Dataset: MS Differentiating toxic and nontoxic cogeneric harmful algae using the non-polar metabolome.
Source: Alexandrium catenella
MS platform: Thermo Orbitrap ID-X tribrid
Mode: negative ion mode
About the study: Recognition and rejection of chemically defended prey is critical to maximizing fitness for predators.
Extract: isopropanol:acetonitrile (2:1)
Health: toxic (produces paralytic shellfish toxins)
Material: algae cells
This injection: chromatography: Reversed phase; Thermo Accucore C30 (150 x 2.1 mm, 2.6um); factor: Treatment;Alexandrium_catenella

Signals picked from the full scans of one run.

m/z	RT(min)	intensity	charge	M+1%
804.926	2.77	4.1e5	-	-
765.448	2.77	3.1e5	-	-
202.993	2.77	2.3e5	-	-
1723.012	2.77	2.0e5	-	-
805.916	2.77	1.9e5	-	-
819.097	2.77	1.8e5	-	-
1643.051	2.77	1.4e5	1	66
881.458	2.78	4.5e5	-	-
273.187	2.78	2.0e5	-	-
843.547	2.78	1.7e5	-	-
824.312	2.78	1.3e5	-	-
914.388	2.78	1.1e5	-	-
1765.952	2.78	1.1e5	-	-
857.506	2.79	3.5e5	1	51
1534.933	2.79	1.8e5	-	-
1645.919	2.79	1.4e5	1	94
798.912	2.79	1.4e5	-	-
867.474	2.79	1.2e5	-	-
1627.056	2.79	1.1e5	-	-
869.506	2.79	9.3e4	-	-
896.611	2.80	5.1e5	1	55
173.436	2.80	4.0e5	-	-
839.458	2.80	3.8e5	1	37
869.564	2.80	3.3e5	1	43
459.327	2.80	2.3e5	-	-
913.584	2.80	1.8e5	1	64
1722.006	2.80	1.6e5	-	-
991.520	2.80	1.6e5	-	-
1567.903	2.80	1.4e5	1	108
457.402	2.81	2.4e5	-	-
698.521	2.81	2.2e5	-	-
928.449	2.81	1.8e5	-	-
666.495	2.81	3.9e5	1	37
541.412	2.81	3.4e5	-	-
1000.674	2.81	2.2e5	1	99
866.470	2.81	1.8e5	-	-
1069.536	2.81	1.7e5	-	-
158.975	2.82	4.4e5	-	-
904.580	2.82	4.0e5	1	43
744.527	2.82	2.6e5	1	49
645.422	2.82	2.6e5	-	-
683.474	2.82	2.2e5	-	-
715.418	2.82	2.2e5	-	-
523.474	2.82	1.7e5	-	-
916.603	2.82	1.5e5	-	-
1724.019	2.82	1.4e5	-	-
805.525	2.82	1.1e5	-	-
801.480	2.83	5.2e5	1	57
1694.001	2.83	2.6e5	-	-
1161.590	2.84	3.1e5	1	66
763.479	2.84	1.6e5	-	-
1726.039	2.85	2.9e5	1	88
805.448	2.85	2.7e5	-	-
594.456	2.85	2.3e5	-	-
929.462	2.85	2.0e5	-	-
1073.558	2.85	1.5e5	-	-
635.475	2.85	9.5e4	-	-
1581.961	2.86	5.1e5	1	96
1183.908	2.86	4.3e5	-	-
958.546	2.86	1.5e5	-	-
762.516	2.87	4.1e5	1	55
690.371	2.87	1.4e5	-	-
598.406	2.87	1.2e5	-	-
1850.265	2.87	1.2e5	-	-
506.337	2.87	8.4e4	-	-
911.499	2.88	4.5e5	1	57
861.483	2.88	2.3e5	1	70
586.384	2.88	2.1e5	-	-
594.549	2.88	2.0e5	-	-
767.474	2.88	1.9e5	1	54
460.331	2.88	1.5e5	-	-
1015.564	2.89	4.5e5	1	58
1225.960	2.89	4.0e5	1	80
804.455	2.89	3.1e5	-	-
842.514	2.89	2.6e5	-	-
231.932	2.89	1.1e5	-	-
1012.672	2.89	1.0e5	-	-
580.339	2.90	4.8e5	1	35
1117.542	2.90	4.7e5	1	70
1248.905	2.90	3.1e5	1	123
723.436	2.90	2.9e5	-	-
658.433	2.90	2.8e5	-	-
1272.866	2.90	2.7e5	1	80
505.333	2.90	2.6e5	-	-
861.593	2.90	2.6e5	-	-
655.388	2.91	3.8e5	1	45
957.543	2.91	3.4e5	-	-
443.248	2.91	2.7e5	-	-
832.558	2.91	9.9e4	-	-
950.601	2.92	4.9e5	1	54
637.385	2.92	4.7e5	1	32
813.537	2.92	3.8e5	-	-
1720.019	2.92	3.6e5	1	97
197.808	2.92	1.7e5	-	-
1529.934	2.92	1.6e5	1	93
168.836	2.92	1.4e5	-	-
170.833	2.92	1.3e5	-	-
839.553	2.92	9.6e4	-	-
625.385	2.93	4.2e5	1	37
811.489	2.93	3.9e5	1	40
906.595	2.93	3.3e5	1	69
678.495	2.93	2.7e5	1	35
924.642	2.93	2.5e5	1	52
868.514	2.93	2.4e5	-	-
487.395	2.93	2.4e5	-	-
927.533	2.93	2.4e5	-	-
462.359	2.93	2.1e5	1	33
1352.906	2.93	1.5e5	1	69
787.468	2.93	1.2e5	-	-
739.480	2.93	1.1e5	-	-
239.060	2.93	1.1e5	-	-
663.448	2.93	9.7e4	-	-
833.484	2.93	8.6e4	-	-
639.447	2.93	2.8e5	-	-
959.566	2.93	1.9e5	1	62
345.104	2.93	1.2e5	-	-
890.539	2.93	9.1e4	-	-
829.439	2.94	2.6e5	1	41
299.099	2.94	2.5e5	-	-
999.536	2.94	2.3e5	1	48
1099.568	2.94	2.0e5	1	64
1262.913	2.94	1.7e5	-	-
1112.923	2.94	1.1e5	-	-
965.632	2.94	9.9e4	-	-
874.569	2.94	9.0e4	-	-
547.022	2.94	8.5e4	-	-
527.353	2.95	4.1e5	1	18
781.752	2.95	3.8e5	1	50
403.346	2.95	3.7e5	-	-
772.491	2.95	2.8e5	1	69
159.975	2.95	2.2e5	-	-
770.542	2.95	1.7e5	1	60
711.423	2.95	1.6e5	1	48
291.008	2.95	1.4e5	-	-
355.019	2.95	1.2e5	-	-
670.482	2.95	1.1e5	-	-
894.550	2.95	1.1e5	1	69
417.017	2.95	1.0e5	-	-
453.359	2.95	9.8e4	-	-
226.995	2.95	9.6e4	-	-
523.474	2.95	9.1e4	-	-
423.007	2.95	8.8e4	-	-
850.568	2.96	3.7e5	1	53
465.432	2.96	3.5e5	1	42
764.532	2.96	3.4e5	1	65
794.488	2.96	2.3e5	1	53
481.363	2.96	2.1e5	-	-
789.495	2.96	2.0e5	-	-
748.498	2.96	1.8e5	1	53
667.479	2.96	1.8e5	1	57
677.434	2.96	1.4e5	1	62
341.004	2.96	1.3e5	-	-
827.496	2.96	1.2e5	-	-
323.013	2.96	1.1e5	-	-
276.992	2.96	9.5e4	-	-
623.452	2.96	9.0e4	-	-
273.017	2.96	8.7e4	-	-
204.989	2.96	8.6e4	-	-
241.011	2.96	8.5e4	-	-
1255.670	2.97	3.6e5	1	73
867.493	2.97	3.0e5	1	44
853.579	2.97	2.0e5	1	39
611.500	2.97	1.1e5	-	-
1555.950	2.97	1.1e5	-	-
732.467	2.97	1.0e5	-	-
664.479	2.98	3.1e5	1	51
495.443	2.98	1.1e5	-	-
873.709	2.98	1.1e5	1	67
926.600	2.98	1.1e5	1	81
668.510	2.98	9.4e4	-	-
775.428	2.98	8.6e4	-	-
856.485	2.99	4.3e5	1	44
696.505	2.99	2.0e5	1	51
461.364	2.99	1.7e5	-	-
1587.984	2.99	1.2e5	1	119
537.490	2.99	1.1e5	-	-
1701.981	2.99	9.5e4	1	151
862.596	2.99	8.5e4	-	-
618.458	3.00	2.8e5	1	38
828.519	3.00	1.9e5	-	-
865.492	3.00	1.8e5	1	47
846.460	3.00	1.7e5	-	-
1018.640	3.00	1.6e5	-	-
535.474	3.00	1.3e5	-	-
796.559	3.00	1.2e5	-	-
644.474	3.00	1.1e5	-	-
1610.047	3.00	8.9e4	-	-
513.428	3.00	8.8e4	-	-
793.490	3.01	3.1e5	1	49
695.510	3.01	2.8e5	1	45
173.435	3.01	2.5e5	-	-
346.177	3.01	2.3e5	-	-
832.616	3.01	1.9e5	-	-
1631.981	3.01	1.8e5	1	101
790.499	3.01	1.4e5	-	-
168.836	3.01	1.2e5	-	-
1824.079	3.01	9.8e4	-	-
939.421	3.01	9.6e4	-	-
301.217	3.01	9.3e4	-	-
851.495	3.02	1.9e5	-	-
